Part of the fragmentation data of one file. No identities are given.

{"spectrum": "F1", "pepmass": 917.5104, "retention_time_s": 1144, "moz": [255.2102, 377.3206, 378.3232, 395.3315, 557.3835, 558.3880, 559.3914, 575.3962, 576.3991, 593.4050, 594.4102, 755.4579, 756.4641, 917.5107], "intensity": [8, 36, 11, 12, 100, 40, 9, 17, 7, 43, 17, 26, 11, 19]}
